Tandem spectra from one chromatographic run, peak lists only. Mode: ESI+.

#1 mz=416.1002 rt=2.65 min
416.0970 | 1.000
241.0352 | 0.681
405.9866 | 0.270
160.0430 | 0.238
296.0670 | 0.215
156.0033 | 0.207
154.0155 | 0.179
199.1459 | 0.176
204.1200 | 0.174
295.0809 | 0.174
102.0905 | 0.163
308.0495 | 0.145
323.1830 | 0.132
329.0671 | 0.132

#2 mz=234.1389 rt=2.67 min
217.1092 | 1.000
173.0837 | 0.185
218.1064 | 0.108
111.0397 | 0.081
155.0651 | 0.060
156.0706 | 0.032
143.1083 | 0.032
199.0905 | 0.028
174.0862 | 0.028
181.1191 | 0.028
204.0354 | 0.023
129.0600 | 0.021
217.0239 | 0.020

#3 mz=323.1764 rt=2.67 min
217.1097 | 1.000
155.0735 | 0.200
218.1198 | 0.193
261.1354 | 0.171
173.0811 | 0.166
199.0980 | 0.117
111.0330 | 0.105
113.0596 | 0.103
145.0404 | 0.101
174.0904 | 0.099
139.1119 | 0.091
321.2110 | 0.089
160.0425 | 0.073
279.1012 | 0.070

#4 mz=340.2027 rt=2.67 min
217.1087 | 1.000
323.1761 | 0.727
173.0805 | 0.466
218.1088 | 0.278
155.0692 | 0.246
261.1263 | 0.108
324.1680 | 0.096
219.1100 | 0.095
132.1034 | 0.084
239.0971 | 0.079
258.9576 | 0.074
254.9578 | 0.069
295.2339 | 0.054
261.2592 | 0.049

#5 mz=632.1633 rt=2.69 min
473.1219 | 1.000
298.0556 | 0.734
177.0297 | 0.681
473.1608 | 0.668
473.0766 | 0.541
356.1576 | 0.537
475.1097 | 0.489
191.1417 | 0.458
289.1078 | 0.437
211.1169 | 0.432
301.9711 | 0.428
474.1161 | 0.419
99.0593 | 0.393
145.0618 | 0.388

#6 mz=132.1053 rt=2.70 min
86.0984 | 1.000
132.1038 | 0.966
113.0559 | 0.113
113.9656 | 0.056

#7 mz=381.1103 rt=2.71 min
160.0448 | 1.000
298.0544 | 0.224
161.0449 | 0.121
217.0653 | 0.089
114.0421 | 0.085
177.0358 | 0.083
335.1096 | 0.081
231.0479 | 0.066
220.0479 | 0.059
176.0707 | 0.049
130.0570 | 0.047
370.0912 | 0.042
235.0227 | 0.038
295.0809 | 0.035

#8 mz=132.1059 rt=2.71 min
132.1023 | 1.000
113.9646 | 0.264
86.1001 | 0.177

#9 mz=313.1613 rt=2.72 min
120.0818 | 1.000
85.1039 | 0.185
268.1606 | 0.173
121.0823 | 0.166
215.0222 | 0.160
197.1304 | 0.145
122.0005 | 0.131
177.0990 | 0.128
295.2181 | 0.120
278.1456 | 0.110
267.1364 | 0.107
293.8715 | 0.097

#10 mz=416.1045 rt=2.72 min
241.0369 | 1.000
177.0303 | 0.380
242.0292 | 0.300
371.0947 | 0.288
160.0423 | 0.285
179.0467 | 0.245
148.0730 | 0.225
120.0193 | 0.222
153.9749 | 0.202
338.0623 | 0.202
178.0054 | 0.184
122.0307 | 0.173
154.0885 | 0.173
120.0776 | 0.144

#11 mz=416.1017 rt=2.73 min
416.0965 | 1.000
241.0362 | 0.998
243.0388 | 0.286
265.0790 | 0.277
398.0785 | 0.237
125.0595 | 0.233
309.0315 | 0.219
264.1059 | 0.217
351.2021 | 0.199
195.0231 | 0.188
217.0696 | 0.183
172.0440 | 0.181
295.0781 | 0.179
91.0594 | 0.168

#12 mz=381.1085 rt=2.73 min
160.0430 | 1.000
335.1070 | 0.260
217.0614 | 0.175
185.0381 | 0.128
176.0708 | 0.126
231.0454 | 0.125
114.0347 | 0.121
298.0513 | 0.119
161.0494 | 0.113
160.1163 | 0.102
220.0526 | 0.079
235.0243 | 0.077
336.1043 | 0.076
370.1117 | 0.069

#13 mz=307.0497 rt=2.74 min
160.0425 | 1.000
241.0322 | 0.460
217.0615 | 0.136
151.9848 | 0.121
295.0784 | 0.077
122.0281 | 0.068
254.0273 | 0.065
238.0605 | 0.051
304.0392 | 0.050
151.1120 | 0.049
271.9455 | 0.049
143.0583 | 0.048
176.0748 | 0.048
288.0703 | 0.047

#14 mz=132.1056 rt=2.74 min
132.1039 | 1.000
86.0942 | 0.222
86.0806 | 0.177
87.0927 | 0.177
88.1015 | 0.171

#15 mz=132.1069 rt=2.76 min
132.1051 | 1.000
86.0970 | 0.391
101.0100 | 0.162
114.9688 | 0.109

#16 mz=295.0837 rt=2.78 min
160.0420 | 1.000
122.0280 | 0.224
176.0711 | 0.208
134.0279 | 0.204
255.0461 | 0.098
88.0241 | 0.094
120.0825 | 0.082
162.0355 | 0.077
161.0489 | 0.068
148.0822 | 0.067
119.0187 | 0.065
159.0661 | 0.063
114.0376 | 0.060
89.0632 | 0.053

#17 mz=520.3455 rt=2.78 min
503.3096 | 1.000
504.3114 | 0.402
133.0878 | 0.395
177.1154 | 0.243
265.1667 | 0.171
89.0634 | 0.125
518.2585 | 0.125
518.3025 | 0.097
442.2702 | 0.082
505.3109 | 0.078
327.2094 | 0.075
188.1457 | 0.069
391.8258 | 0.068
397.2416 | 0.066

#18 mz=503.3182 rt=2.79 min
503.3130 | 1.000
89.0631 | 0.667
353.2180 | 0.401
265.1693 | 0.308
131.1143 | 0.302
90.0675 | 0.293
177.1047 | 0.275
500.2042 | 0.249
139.0812 | 0.245
328.0642 | 0.243
285.0978 | 0.240
461.8219 | 0.234
223.1458 | 0.231
179.1310 | 0.219

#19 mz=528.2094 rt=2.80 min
351.1523 | 1.000
525.2936 | 0.724
194.1013 | 0.586
140.0705 | 0.546
526.2847 | 0.411
176.0910 | 0.403
369.1689 | 0.317
217.0652 | 0.299
110.0578 | 0.273
158.0752 | 0.208
141.0700 | 0.205
176.0727 | 0.196
160.0382 | 0.142
334.1385 | 0.135

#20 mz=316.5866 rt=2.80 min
160.0419 | 1.000
298.0543 | 0.691
299.0505 | 0.640
177.0296 | 0.618
149.0628 | 0.382
233.9840 | 0.361
91.0513 | 0.343
219.1419 | 0.326
113.0313 | 0.275
235.0136 | 0.275
107.0867 | 0.262
178.0326 | 0.253
143.0802 | 0.223
275.8970 | 0.197

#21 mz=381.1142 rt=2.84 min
160.0438 | 1.000
220.0367 | 0.426
379.2092 | 0.397
231.0397 | 0.378
177.0358 | 0.343
202.1054 | 0.295
203.0787 | 0.264
378.9004 | 0.223
114.0358 | 0.214
235.0265 | 0.203
161.0458 | 0.201
148.0733 | 0.199
258.0824 | 0.179
344.1439 | 0.164

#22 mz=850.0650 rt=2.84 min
807.9974 | 1.000
809.0041 | 0.376
353.1116 | 0.233
675.9835 | 0.213
177.0999 | 0.192
160.0449 | 0.171
192.0341 | 0.152
404.2044 | 0.146
175.9923 | 0.137
238.1193 | 0.128
592.1495 | 0.120
543.9464 | 0.119
614.0570 | 0.114
174.9969 | 0.111

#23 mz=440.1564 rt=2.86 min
160.0423 | 1.000
176.0684 | 0.311
281.1225 | 0.260
161.0478 | 0.252
263.1074 | 0.142
217.0653 | 0.139
156.0617 | 0.130
335.0902 | 0.130
106.0520 | 0.129
145.0630 | 0.125
198.0217 | 0.110
85.0854 | 0.101
436.0236 | 0.097
183.1416 | 0.092

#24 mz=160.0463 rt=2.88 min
160.0439 | 1.000
114.0382 | 0.404
115.0465 | 0.055
113.9601 | 0.024
142.0379 | 0.019
141.0574 | 0.017
141.9969 | 0.016

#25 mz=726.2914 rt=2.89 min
353.1186 | 1.000
309.1255 | 0.443
375.0999 | 0.355
354.1192 | 0.286
331.1082 | 0.228
160.0435 | 0.228
253.1314 | 0.200
174.0596 | 0.177
374.1701 | 0.109
355.1169 | 0.091
376.1003 | 0.078
310.1328 | 0.067
116.0713 | 0.065
217.0639 | 0.063

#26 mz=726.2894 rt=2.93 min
353.1177 | 1.000
375.0986 | 0.433
309.1288 | 0.386
160.0432 | 0.223
354.1196 | 0.171
253.1336 | 0.168
331.1092 | 0.165
174.0590 | 0.092
374.1748 | 0.081
254.1329 | 0.074
116.0725 | 0.068
377.0867 | 0.047
310.1281 | 0.040
355.1206 | 0.039

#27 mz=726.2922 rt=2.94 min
353.1173 | 1.000
375.0974 | 0.593
309.1268 | 0.310
331.1099 | 0.247
354.1220 | 0.229
253.1339 | 0.224
174.0596 | 0.172
160.0426 | 0.163
374.1696 | 0.111
376.1000 | 0.099
217.0642 | 0.080
355.1075 | 0.080
263.1223 | 0.079
335.1051 | 0.060

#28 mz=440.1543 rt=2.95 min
160.0452 | 1.000
263.1034 | 0.439
281.1169 | 0.181
353.1157 | 0.171
416.0441 | 0.161
335.1010 | 0.139
145.0560 | 0.127
395.0779 | 0.117
106.0505 | 0.107
182.1005 | 0.100
294.0027 | 0.100
352.0561 | 0.097
146.0705 | 0.092
263.0735 | 0.092

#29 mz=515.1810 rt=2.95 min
515.1734 | 1.000
497.1598 | 0.593
160.0429 | 0.555
335.1053 | 0.463
176.0785 | 0.385
217.0653 | 0.381
317.0915 | 0.364
338.1193 | 0.339
218.0659 | 0.222
311.1312 | 0.213
200.0297 | 0.199
145.0471 | 0.150
395.1223 | 0.147
184.0535 | 0.138

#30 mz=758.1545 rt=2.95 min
309.1277 | 1.000
284.0712 | 0.409
353.1187 | 0.403
289.0364 | 0.396
216.1013 | 0.334
672.1600 | 0.304
192.0157 | 0.302
310.1302 | 0.297
602.1559 | 0.224
593.1550 | 0.207
217.0556 | 0.196
365.0477 | 0.194
566.0834 | 0.194
160.0446 | 0.185

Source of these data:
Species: Homo sapiens
MS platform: maXis
Study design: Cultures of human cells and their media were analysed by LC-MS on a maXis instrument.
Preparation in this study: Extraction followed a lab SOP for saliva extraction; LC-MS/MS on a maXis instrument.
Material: cell culture
Method: maXis
Title: Human cell cultures
Keywords: cell cultures, media
